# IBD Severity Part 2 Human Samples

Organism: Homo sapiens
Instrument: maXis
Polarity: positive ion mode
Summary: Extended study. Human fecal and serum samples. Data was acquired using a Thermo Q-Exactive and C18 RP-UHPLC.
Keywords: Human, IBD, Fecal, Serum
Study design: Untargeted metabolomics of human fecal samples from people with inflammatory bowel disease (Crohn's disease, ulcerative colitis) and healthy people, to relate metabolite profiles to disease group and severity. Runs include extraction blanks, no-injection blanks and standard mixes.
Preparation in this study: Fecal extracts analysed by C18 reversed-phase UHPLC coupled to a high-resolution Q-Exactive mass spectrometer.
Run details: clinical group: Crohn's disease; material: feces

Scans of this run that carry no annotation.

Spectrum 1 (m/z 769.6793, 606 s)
<MZ>69.070 164.984 178.999 180.004 194.997 197.012 210.987 213.005 213.988 215.015 223.129 229.002 252.138 260.816 265.083 281.103 283.109 298.167 435.273 769.674</MZ>
<y>3 4 8 6 6 3 6 5 4 5 4 8 5 4 4 5 3 3 7 100</y>

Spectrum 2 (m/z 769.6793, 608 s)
<MZ>117.957 162.912 164.987 180.982 194.996 197.011 213.007 214.983 263.091 265.104 267.086 283.081 435.276 519.373 769.671</MZ>
<y>7 5 6 7 12 21 9 9 8 10 9 7 18 7 100</y>

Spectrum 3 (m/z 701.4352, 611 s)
<MZ>323.159 355.071 429.080 698.572 699.585 701.430</MZ>
<y>5 6 6 5 7 100</y>

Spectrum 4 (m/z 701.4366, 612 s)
<MZ>184.891 196.870 206.896 247.178 251.088 281.057 295.155 299.064 351.138 355.068 356.077 371.101 372.096 559.512 664.003 698.494 701.430</MZ>
<y>6 5 5 5 6 5 7 8 7 12 7 8 6 6 5 6 100</y>

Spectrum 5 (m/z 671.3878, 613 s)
<MZ>137.057 195.100 265.173 325.158 335.181 338.344 352.203 531.491 669.357 671.384</MZ>
<y>9 11 5 7 5 8 5 5 7 100</y>

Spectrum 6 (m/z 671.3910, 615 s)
<MZ>124.085 190.900 321.312 338.341 671.385</MZ>
<y>4 5 6 4 100</y>

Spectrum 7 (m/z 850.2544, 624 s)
<MZ>223.067 225.045 239.094 281.052 282.048 285.010 297.082 299.063 300.065 301.062 341.015 355.071 356.070 357.070 358.074 359.029 371.102 372.100 373.096 415.042 429.089 430.090 431.091 445.118 446.118 447.122 503.106 504.109</MZ>
<y>17 7 5 13 5 9 14 25 4 9 5 100 34 16 5 22 76 19 12 7 59 13 15 22 15 13 9 7</y>

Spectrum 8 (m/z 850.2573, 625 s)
<MZ>149.048 167.056 223.064 224.064 239.098 281.053 285.010 297.082 299.062 300.066 341.020 355.071 356.071 357.068 358.069 359.029 360.027 361.029 371.102 372.101 373.092 415.035 429.089 430.090 431.093 445.119 446.121 503.106</MZ>
<y>4 5 20 5 6 10 6 8 23 6 11 100 30 20 5 19 9 5 52 20 10 5 29 13 8 20 7 5</y>

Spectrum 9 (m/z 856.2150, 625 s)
<MZ>223.062 224.064 281.050 297.083 299.062 300.067 301.059 355.070 356.071 357.069 358.066 359.027 359.069 360.029 361.029 371.101 372.102 373.104 374.097 429.091 430.090 431.087 432.084 445.120 446.117 447.122 448.118 856.204</MZ>
<y>11 9 10 11 14 12 13 78 38 57 21 17 10 9 17 47 28 36 23 8 11 31 8 17 10 22 15 100</y>

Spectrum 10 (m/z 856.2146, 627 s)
<MZ>223.063 225.063 287.011 297.082 299.064 300.061 301.058 342.021 355.069 356.072 357.071 358.069 359.035 360.027 361.023 362.020 371.103 372.103 373.103 374.099 418.024 429.091 431.089 432.087 446.122 447.120 448.124 856.206</MZ>
<y>25 16 11 11 23 13 31 10 77 58 73 18 16 11 16 10 51 39 30 19 11 28 24 15 19 13 9 100</y>

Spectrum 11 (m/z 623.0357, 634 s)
<MZ>125.990 269.939 289.943 291.938 331.953 351.956 393.970 413.983 415.975 455.988 457.982 476.000 477.990 478.984 540.006 541.007 558.017 623.031</MZ>
<y>5 4 7 5 11 6 20 9 7 16 5 18 39 5 94 11 30 100</y>

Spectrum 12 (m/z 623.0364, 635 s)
<MZ>331.955 333.951 351.955 393.971 413.979 415.972 416.964 455.984 457.988 475.992 477.990 478.995 540.007 541.005 558.018 623.031</MZ>
<y>6 4 3 17 12 9 4 11 4 12 26 4 77 10 22 100</y>

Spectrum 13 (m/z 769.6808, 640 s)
<MZ>136.049 213.008 229.002 267.122 281.114 282.112 295.148 309.129 371.246 449.307 767.402 769.677</MZ>
<y>7 7 12 8 8 5 6 8 6 7 8 100</y>

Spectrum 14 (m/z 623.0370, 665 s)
<MZ>80.945 123.043 216.922 237.110 274.930 279.121 323.135 327.161 331.950 393.974 413.976 455.988 457.978 475.998 477.988 540.006 541.007 558.015 623.035</MZ>
<y>6 11 6 7 6 9 7 6 10 18 8 16 7 22 24 80 9 23 100</y>

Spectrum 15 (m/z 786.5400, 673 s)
<MZ>122.098 123.097 124.087 158.961 446.291 495.268 496.286 551.330 552.332 553.344 607.394 608.404 609.385 663.454 664.458 665.472 782.532 782.719 783.534 783.873 784.198 784.538</MZ>
<y>27 6 100 4 4 9 6 25 14 9 38 11 7 44 27 12 4 4 5 11 6 10</y>

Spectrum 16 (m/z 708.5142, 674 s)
<MZ>64.979 123.041 237.103 337.165 439.204 495.265 496.277 551.327 552.281 552.330 553.322 607.389 608.397 609.407 663.452 664.456 665.457 666.466</MZ>
<y>6 8 7 8 7 46 11 75 5 19 8 100 24 9 68 34 13 5</y>

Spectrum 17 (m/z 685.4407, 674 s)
<MZ>685.436</MZ>
<y>100</y>

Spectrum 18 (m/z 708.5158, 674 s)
<MZ>226.957 439.203 495.268 496.269 551.327 552.334 553.341 607.393 608.394 609.400 663.456 664.457 665.454 666.473</MZ>
<y>6 8 57 15 69 28 8 100 40 11 94 53 6 5</y>

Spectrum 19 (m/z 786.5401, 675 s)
<MZ>122.097 123.099 124.088 125.088 495.266 551.328 552.335 607.393 608.396 663.453 664.460 665.457</MZ>
<y>32 4 100 8 9 23 13 39 23 44 18 7</y>

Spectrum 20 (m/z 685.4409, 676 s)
<MZ>685.436</MZ>
<y>100</y>

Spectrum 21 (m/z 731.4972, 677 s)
<MZ>64.978 69.045 74.096 80.948 90.979 158.965 181.084 216.924 226.952 237.111 685.441 686.440 687.444 688.446 728.985</MZ>
<y>7 19 5 5 5 4 6 5 12 5 5 58 100 21 4</y>

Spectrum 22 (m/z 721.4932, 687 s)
<MZ>496.262 551.338 553.331 663.466 685.436 686.436 699.999</MZ>
<y>6 12 6 15 100 12 6</y>

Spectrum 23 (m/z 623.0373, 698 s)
<MZ>191.072 197.089 226.951 263.131 264.274 267.273 393.972 409.185 413.968 415.976 455.990 475.989 477.993 540.007 558.022 565.262 621.378 621.525 623.033</MZ>
<y>7 7 17 7 9 7 11 8 9 11 10 17 30 83 29 7 7 8 100</y>

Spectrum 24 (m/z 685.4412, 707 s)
<MZ>90.975 197.079 205.046 315.186 683.443 685.435</MZ>
<y>3 3 3 2 3 100</y>

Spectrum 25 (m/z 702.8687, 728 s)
<MZ>90.976 158.964 226.952 227.956 294.938 362.926 430.914</MZ>
<y>6 15 100 5 6 20 9</y>

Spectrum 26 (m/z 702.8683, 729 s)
<MZ>158.965 226.952 294.941 362.928 430.913</MZ>
<y>15 100 5 17 9</y>

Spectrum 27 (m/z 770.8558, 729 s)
<MZ>90.976 158.963 226.953 228.958 294.940 362.927 430.914 498.905</MZ>
<y>4 8 100 5 9 52 35 5</y>

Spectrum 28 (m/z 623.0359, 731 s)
<MZ>216.922 248.984 280.895 331.957 353.959 373.963 393.968 413.981 415.973 455.988 457.988 475.997 477.992 540.006 541.007 558.014 623.031</MZ>
<y>4 5 9 6 7 5 12 9 5 14 6 20 30 97 8 30 100</y>

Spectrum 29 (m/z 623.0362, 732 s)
<MZ>287.949 290.927 292.922 331.952 351.962 393.971 395.967 413.976 415.972 455.985 457.987 475.991 477.991 478.997 540.005 541.010 558.017 623.032</MZ>
<y>4 4 5 7 7 14 4 13 8 16 4 14 28 4 86 11 26 100</y>

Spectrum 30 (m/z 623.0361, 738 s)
<MZ>291.939 331.954 351.961 393.972 413.976 415.971 455.984 457.987 475.995 477.990 540.007 541.008 558.016 623.031</MZ>
<y>5 7 7 16 10 10 16 5 17 27 85 10 27 100</y>

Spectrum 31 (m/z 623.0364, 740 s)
<MZ>289.945 331.955 351.961 353.953 393.970 413.976 415.972 455.987 457.984 475.994 477.989 540.006 541.010 558.018 623.032</MZ>
<y>7 8 7 4 13 10 10 13 4 14 26 78 11 27 100</y>
